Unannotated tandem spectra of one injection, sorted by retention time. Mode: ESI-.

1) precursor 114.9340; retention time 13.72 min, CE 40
{Mz 71.050 Int 892, Mz 97.931 Int 2505, Mz 114.934 Int 10000}

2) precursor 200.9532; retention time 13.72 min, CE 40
{Mz 51.061 Int 335, Mz 52.898 Int 319, Mz 76.040 Int 365, Mz 78.959 Int 1768, Mz 113.984 Int 340, Mz 156.946 Int 9966, Mz 200.953 Int 10000}

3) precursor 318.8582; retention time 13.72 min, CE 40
{Mz 78.959 Int 253, Mz 158.926 Int 3748, Mz 220.881 Int 574, Mz 238.892 Int 10000, Mz 318.858 Int 3816}

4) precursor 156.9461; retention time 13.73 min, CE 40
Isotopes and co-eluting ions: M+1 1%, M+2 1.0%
{Mz 78.959 Int 10000, Mz 138.936 Int 150, Mz 156.946 Int 8315}

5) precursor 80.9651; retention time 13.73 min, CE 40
{Mz 62.964 Int 310, Mz 78.959 Int 4023, Mz 80.965 Int 10000}

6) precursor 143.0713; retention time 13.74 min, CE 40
{Mz 50.802 Int 9693, Mz 57.423 Int 9447, Mz 61.949 Int 10000, Mz 66.698 Int 9638, Mz 70.072 Int 8758}

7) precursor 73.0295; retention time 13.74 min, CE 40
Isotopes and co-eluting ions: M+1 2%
{Mz 52.243 Int 102, Mz 57.997 Int 89, Mz 73.029 Int 10000}

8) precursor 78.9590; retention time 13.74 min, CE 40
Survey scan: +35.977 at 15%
{Mz 78.919 Int 222, Mz 78.959 Int 10000}

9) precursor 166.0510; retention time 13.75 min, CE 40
{Mz 51.018 Int 88, Mz 68.996 Int 295, Mz 72.099 Int 79, Mz 79.957 Int 5293, Mz 80.965 Int 235, Mz 136.053 Int 557, Mz 149.049 Int 93, Mz 150.009 Int 508, Mz 166.054 Int 10000}

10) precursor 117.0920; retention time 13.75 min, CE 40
{Mz 99.926 Int 10000}

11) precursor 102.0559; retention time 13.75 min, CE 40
{Mz 68.095 Int 4828, Mz 73.029 Int 6929, Mz 102.056 Int 10000}

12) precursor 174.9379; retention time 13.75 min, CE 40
{Mz 78.959 Int 4475, Mz 156.946 Int 10000}

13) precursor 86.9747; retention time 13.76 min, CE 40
{Mz 76.980 Int 186, Mz 78.959 Int 10000}

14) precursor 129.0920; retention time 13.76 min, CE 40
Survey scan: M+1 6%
{Mz 55.783 Int 937, Mz 66.956 Int 1040, Mz 73.599 Int 985, Mz 81.393 Int 958, Mz 129.092 Int 10000}

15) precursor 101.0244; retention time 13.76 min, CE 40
{Mz 50.595 Int 10000, Mz 51.486 Int 9223, Mz 97.696 Int 9094}

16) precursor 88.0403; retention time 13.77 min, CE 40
{Mz 78.959 Int 7124, Mz 80.963 Int 4573, Mz 88.040 Int 10000}

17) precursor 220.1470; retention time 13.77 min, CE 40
{Mz 55.037 Int 110, Mz 55.039 Int 132, Mz 55.044 Int 102, Mz 55.047 Int 114, Mz 148.053 Int 645, Mz 205.124 Int 3004, Mz 205.145 Int 131, Mz 220.147 Int 10000}

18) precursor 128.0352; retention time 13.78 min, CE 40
{Mz 52.611 Int 2273, Mz 128.036 Int 10000}

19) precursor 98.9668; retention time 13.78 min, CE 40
{Mz 77.254 Int 8324, Mz 92.804 Int 10000}

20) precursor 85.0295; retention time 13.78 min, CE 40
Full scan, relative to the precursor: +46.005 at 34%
{Mz 60.916 Int 2742, Mz 62.023 Int 2573, Mz 64.886 Int 2156, Mz 69.902 Int 2303, Mz 71.974 Int 2220, Mz 77.006 Int 2600, Mz 85.029 Int 10000}

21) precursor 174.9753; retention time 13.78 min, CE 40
{Mz 78.959 Int 4304, Mz 156.946 Int 10000}

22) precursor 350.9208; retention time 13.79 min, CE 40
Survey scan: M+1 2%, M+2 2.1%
{Mz 62.964 Int 103, Mz 78.959 Int 2117, Mz 156.925 Int 122, Mz 156.946 Int 7871, Mz 174.957 Int 10000}

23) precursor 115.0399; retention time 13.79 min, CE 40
{Mz 50.379 Int 2933, Mz 66.120 Int 2717, Mz 94.823 Int 3219, Mz 97.931 Int 10000}

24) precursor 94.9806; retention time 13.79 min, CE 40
{Mz 56.311 Int 313, Mz 64.913 Int 311, Mz 74.773 Int 406, Mz 77.970 Int 10000, Mz 79.329 Int 375, Mz 83.119 Int 342}

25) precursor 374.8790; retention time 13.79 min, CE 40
{Mz 78.959 Int 3792, Mz 156.946 Int 2991, Mz 211.863 Int 389, Mz 216.912 Int 585, Mz 217.783 Int 455, Mz 246.817 Int 608, Mz 260.880 Int 851, Mz 276.889 Int 4512, Mz 278.867 Int 8288, Mz 310.862 Int 597, Mz 338.858 Int 9628, Mz 356.857 Int 10000, Mz 358.137 Int 370}

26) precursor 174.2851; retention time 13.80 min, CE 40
{Mz 78.959 Int 4211, Mz 156.946 Int 10000}

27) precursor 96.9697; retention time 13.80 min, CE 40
{Mz 78.959 Int 10000, Mz 78.967 Int 3657, Mz 96.970 Int 1279}

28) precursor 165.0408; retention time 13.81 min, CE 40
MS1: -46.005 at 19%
{Mz 67.100 Int 203, Mz 74.991 Int 984, Mz 75.009 Int 209, Mz 91.022 Int 541, Mz 93.001 Int 234, Mz 121.029 Int 1836, Mz 136.053 Int 268, Mz 149.009 Int 10000, Mz 150.032 Int 316, Mz 165.041 Int 2035}

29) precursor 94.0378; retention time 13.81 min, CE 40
{Mz 66.035 Int 656, Mz 76.970 Int 1270, Mz 78.994 Int 193, Mz 94.038 Int 10000}

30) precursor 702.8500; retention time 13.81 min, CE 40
{Mz 78.959 Int 1317, Mz 131.125 Int 1306, Mz 156.946 Int 7671, Mz 174.957 Int 10000, Mz 229.983 Int 1490, Mz 276.006 Int 1250, Mz 304.253 Int 2192, Mz 350.922 Int 5171, Mz 455.522 Int 1317}

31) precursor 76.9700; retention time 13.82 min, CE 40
{Mz 59.967 Int 321, Mz 59.985 Int 139, Mz 76.970 Int 10000}

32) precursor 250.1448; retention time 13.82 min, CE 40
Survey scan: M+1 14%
{Mz 78.959 Int 1572, Mz 107.953 Int 161, Mz 178.051 Int 728, Mz 179.060 Int 257, Mz 216.851 Int 658, Mz 217.847 Int 348, Mz 218.118 Int 242, Mz 231.874 Int 1550, Mz 232.873 Int 286, Mz 234.113 Int 334, Mz 244.854 Int 245, Mz 250.145 Int 10000}

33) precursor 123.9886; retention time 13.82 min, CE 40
{Mz 67.939 Int 5492, Mz 78.959 Int 6786, Mz 94.030 Int 10000}

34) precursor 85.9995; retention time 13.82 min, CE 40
{Mz 77.162 Int 873, Mz 86.000 Int 10000}

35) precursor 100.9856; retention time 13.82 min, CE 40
{Mz 99.331 Int 10000}

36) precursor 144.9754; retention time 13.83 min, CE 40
{Mz 51.020 Int 7971, Mz 57.195 Int 9332, Mz 97.130 Int 9206, Mz 116.813 Int 8254, Mz 139.356 Int 10000}

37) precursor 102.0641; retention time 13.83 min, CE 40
{Mz 52.984 Int 2808, Mz 73.029 Int 5332, Mz 88.875 Int 3345, Mz 102.064 Int 10000}

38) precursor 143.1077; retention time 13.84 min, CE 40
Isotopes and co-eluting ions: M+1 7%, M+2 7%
{Mz 52.847 Int 8628, Mz 54.937 Int 9707, Mz 55.123 Int 8276, Mz 62.151 Int 8154, Mz 89.662 Int 9580, Mz 103.518 Int 10000, Mz 117.538 Int 8794, Mz 119.238 Int 9702, Mz 123.346 Int 9077}

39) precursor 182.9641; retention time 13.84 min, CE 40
{Mz 68.996 Int 4190, Mz 90.923 Int 10000, Mz 101.883 Int 3800, Mz 118.151 Int 4727, Mz 123.009 Int 9141, Mz 138.093 Int 7294, Mz 153.007 Int 8239}

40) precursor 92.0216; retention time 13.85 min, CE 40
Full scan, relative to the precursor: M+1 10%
{Mz 59.967 Int 867, Mz 60.967 Int 1294, Mz 74.991 Int 2820, Mz 75.990 Int 10000, Mz 75.994 Int 1718, Mz 92.021 Int 920}

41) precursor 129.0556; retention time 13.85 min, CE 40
{Mz 52.780 Int 7834, Mz 76.825 Int 7800, Mz 111.811 Int 8104, Mz 124.534 Int 10000}

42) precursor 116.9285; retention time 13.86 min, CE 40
{Mz 54.847 Int 751, Mz 55.934 Int 693, Mz 100.926 Int 10000}

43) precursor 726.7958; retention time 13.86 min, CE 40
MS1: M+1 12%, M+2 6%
{Mz 78.959 Int 787, Mz 86.038 Int 319, Mz 104.144 Int 304, Mz 156.946 Int 978, Mz 276.242 Int 341, Mz 276.889 Int 956, Mz 278.870 Int 2334, Mz 304.253 Int 519, Mz 338.858 Int 703, Mz 356.857 Int 4041, Mz 374.867 Int 10000, Mz 550.834 Int 2000}

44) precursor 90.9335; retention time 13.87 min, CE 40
{Mz 59.967 Int 710, Mz 74.991 Int 10000, Mz 75.962 Int 107, Mz 90.934 Int 860}

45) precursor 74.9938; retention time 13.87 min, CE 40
{Mz 52.717 Int 256, Mz 53.153 Int 282, Mz 58.327 Int 287, Mz 59.967 Int 10000, Mz 62.745 Int 281, Mz 72.565 Int 301, Mz 72.907 Int 266, Mz 73.029 Int 573, Mz 74.991 Int 8271, Mz 74.994 Int 4446}

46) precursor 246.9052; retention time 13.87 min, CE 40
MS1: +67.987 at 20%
{Mz 78.959 Int 541, Mz 91.159 Int 464, Mz 118.178 Int 450, Mz 138.199 Int 375, Mz 195.314 Int 428, Mz 246.905 Int 10000}

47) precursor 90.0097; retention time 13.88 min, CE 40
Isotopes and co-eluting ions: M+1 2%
{Mz 90.010 Int 10000}

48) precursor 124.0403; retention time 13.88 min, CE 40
{Mz 50.763 Int 3313, Mz 51.030 Int 3511, Mz 62.604 Int 3604, Mz 74.284 Int 3425, Mz 96.045 Int 3513, Mz 124.041 Int 10000}

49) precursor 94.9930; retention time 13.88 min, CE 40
{Mz 76.970 Int 10000, Mz 78.959 Int 1104, Mz 94.990 Int 420}

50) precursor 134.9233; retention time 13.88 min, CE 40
{Mz 70.098 Int 7395, Mz 90.924 Int 10000, Mz 128.908 Int 6988}

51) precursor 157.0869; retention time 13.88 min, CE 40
{Mz 78.959 Int 10000}

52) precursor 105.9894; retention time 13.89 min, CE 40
{Mz 59.996 Int 10000, Mz 78.959 Int 2991, Mz 105.989 Int 1442}

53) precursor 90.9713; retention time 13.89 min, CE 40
{Mz 59.967 Int 623, Mz 74.991 Int 10000, Mz 90.972 Int 106}

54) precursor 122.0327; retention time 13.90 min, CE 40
{Mz 83.205 Int 4199, Mz 85.772 Int 4014, Mz 94.030 Int 10000}

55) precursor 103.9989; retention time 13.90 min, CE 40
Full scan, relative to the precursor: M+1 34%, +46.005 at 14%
{Mz 58.427 Int 9868, Mz 61.052 Int 9668, Mz 72.838 Int 9023, Mz 90.578 Int 10000}

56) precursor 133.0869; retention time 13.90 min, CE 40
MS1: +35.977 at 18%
{Mz 56.163 Int 8149, Mz 62.360 Int 8535, Mz 76.142 Int 10000, Mz 79.688 Int 9072}

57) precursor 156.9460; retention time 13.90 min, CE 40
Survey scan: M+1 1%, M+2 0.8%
{Mz 78.959 Int 10000, Mz 156.946 Int 7881}

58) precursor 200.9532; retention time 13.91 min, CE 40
{Mz 54.066 Int 344, Mz 78.959 Int 1743, Mz 93.063 Int 352, Mz 154.986 Int 457, Mz 156.946 Int 9614, Mz 182.943 Int 366, Mz 183.976 Int 477, Mz 187.082 Int 359, Mz 200.953 Int 10000}

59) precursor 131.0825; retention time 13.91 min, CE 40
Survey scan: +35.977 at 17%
{Mz 80.512 Int 2847, Mz 92.082 Int 2590, Mz 106.809 Int 2981, Mz 123.355 Int 3247, Mz 131.083 Int 10000}

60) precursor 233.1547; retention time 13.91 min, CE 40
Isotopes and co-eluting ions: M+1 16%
{Mz 78.959 Int 936, Mz 153.019 Int 569, Mz 233.155 Int 10000}

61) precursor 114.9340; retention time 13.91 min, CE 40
{Mz 71.050 Int 989, Mz 97.931 Int 3038, Mz 114.934 Int 10000}

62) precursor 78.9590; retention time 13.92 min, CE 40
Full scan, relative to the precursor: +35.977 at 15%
{Mz 62.964 Int 69, Mz 78.959 Int 10000}

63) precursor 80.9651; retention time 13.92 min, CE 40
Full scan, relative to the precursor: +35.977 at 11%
{Mz 62.964 Int 367, Mz 76.111 Int 368, Mz 78.959 Int 3701, Mz 80.965 Int 10000}

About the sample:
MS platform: Thermo Q Exactive HF-X Orbitrap
Study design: Mice were infected intraperitoneally with Escherichia coli and serum was collected 48 hours later to study changes in microbial metabolites. Infected mice are compared with uninfected controls by non-targeted metabolomics.
Preparation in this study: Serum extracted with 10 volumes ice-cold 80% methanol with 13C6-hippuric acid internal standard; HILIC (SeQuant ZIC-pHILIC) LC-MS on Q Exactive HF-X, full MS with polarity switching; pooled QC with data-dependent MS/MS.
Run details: run type: pooled QC; method: negative ion data-dependent MS/MS; material: Blood (serum); chromatography: HILIC; SeQuant ZIC- pHILIC (150 x 2.1mm,5um)
Project: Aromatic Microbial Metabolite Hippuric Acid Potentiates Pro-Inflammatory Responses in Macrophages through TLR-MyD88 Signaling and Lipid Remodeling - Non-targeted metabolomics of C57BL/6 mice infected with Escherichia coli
